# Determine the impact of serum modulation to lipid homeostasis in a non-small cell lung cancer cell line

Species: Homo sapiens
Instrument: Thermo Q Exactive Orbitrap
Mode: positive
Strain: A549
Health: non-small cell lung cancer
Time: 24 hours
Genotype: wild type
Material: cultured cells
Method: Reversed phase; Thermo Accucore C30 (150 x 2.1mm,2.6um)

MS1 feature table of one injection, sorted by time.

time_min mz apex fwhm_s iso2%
19.47 839.635 4.0e5 12 -
19.47 719.567 3.9e5 5 -
19.47 778.615 1.6e5 10 -
19.47 839.232 1.5e5 7 -
19.47 785.609 1.5e5 6 -
19.47 503.107 1.2e5 33 -
19.49 776.558 2.8e5 7 -
19.49 960.285 1.3e5 3 -
19.49 738.541 1.1e5 6 -
19.50 841.650 5.8e5 17 -
19.50 977.313 2.8e5 5 -
19.50 780.213 1.1e5 6 -
19.51 847.670 3.6e5 17 -
19.51 818.568 1.4e5 4 -
19.51 838.687 1.2e5 13 -
19.51 563.516 1.2e5 27 -
19.52 796.585 8.7e5 6 20
19.52 842.654 6.3e5 16 -
19.52 844.660 5.8e5 16 -
19.52 846.667 3.8e5 17 -
19.52 767.579 1.6e5 6 -
19.52 1188.375 1.4e5 3 96
19.53 799.596 1.6e5 5 -
19.53 572.523 1.5e5 7 -
19.54 787.664 8.0e5 14 -
19.54 598.540 1.8e5 7 -
19.55 606.506 1.5e5 6 -
19.56 601.550 2.8e5 7 -
19.56 737.617 2.6e5 16 -
19.56 837.684 2.5e5 12 -
19.56 519.489 1.7e5 36 -
19.56 786.638 1.5e5 15 -
19.56 719.580 1.2e5 20 -
19.57 627.566 2.4e5 6 -
19.57 1204.311 2.0e5 12 -
19.57 738.734 1.3e5 8 -
19.58 332.321 9.2e5 5 -
19.58 316.289 7.9e5 5 -
19.58 776.617 3.1e5 12 -
19.58 602.566 2.9e5 5 -
19.58 631.602 1.7e5 5 -
19.58 1194.062 1.4e5 3 -
19.59 624.501 5.2e5 5 -
19.59 600.468 1.2e5 24 -
19.60 849.678 1.5e5 17 -
19.60 851.684 1.3e5 17 -
19.60 772.275 4.5e5 6 45
19.60 769.623 2.8e5 9 -
19.60 719.544 1.3e5 7 -
19.60 565.539 1.2e5 15 -
19.61 853.691 1.7e5 14 79
19.61 781.636 1.6e5 25 -
19.61 892.243 1.4e5 5 63
19.61 685.436 1.2e5 24 -
19.62 852.687 1.2e5 15 -
19.63 774.601 2.0e5 8 -
19.65 780.592 7.0e5 7 24
19.66 783.602 5.2e5 6 54
19.66 866.664 4.3e5 18 -
19.67 873.687 2.0e5 18 -
19.68 505.423 1.4e5 11 -
19.68 777.562 1.2e5 6 -
19.68 310.310 1.1e5 9 -
19.69 757.586 6.8e5 6 30
19.69 587.549 5.3e5 7 -
19.70 761.655 6.0e5 12 -
19.70 871.680 3.0e5 18 -
19.70 610.626 1.6e5 7 -
19.70 1145.347 1.2e5 5 -
19.71 829.681 9.7e5 11 -
19.71 652.527 1.7e5 9 -
19.71 655.599 1.2e5 6 -
19.72 647.572 2.8e5 8 -
19.72 657.606 1.4e5 6 -
19.73 283.070 2.2e5 30 -
19.73 804.591 1.6e5 6 -
19.76 694.708 2.3e5 9 -
19.76 361.274 1.8e5 6 -
19.76 623.501 1.5e5 7 -
19.76 364.284 1.2e5 6 -
19.76 689.583 1.1e5 5 -
19.77 618.546 2.3e5 7 -
19.79 828.648 4.2e5 13 -
19.80 480.514 5.1e5 6 -
19.80 798.603 3.9e5 6 -
19.80 644.562 1.3e5 9 -
19.81 506.530 5.7e5 5 -
19.81 549.536 5.3e5 22 -
19.81 846.638 3.0e5 13 -
19.81 831.658 3.0e5 12 81
19.81 801.613 1.5e5 5 -
19.82 805.643 9.0e5 14 -
19.82 807.649 4.5e5 13 36
19.82 475.462 1.9e5 34 42
19.82 830.655 1.8e5 14 -
19.82 897.697 1.4e5 8 -
19.82 767.610 1.3e5 29 -
19.82 715.596 1.1e5 6 -
19.83 704.559 1.4e5 5 -
19.84 739.605 2.0e5 8 -
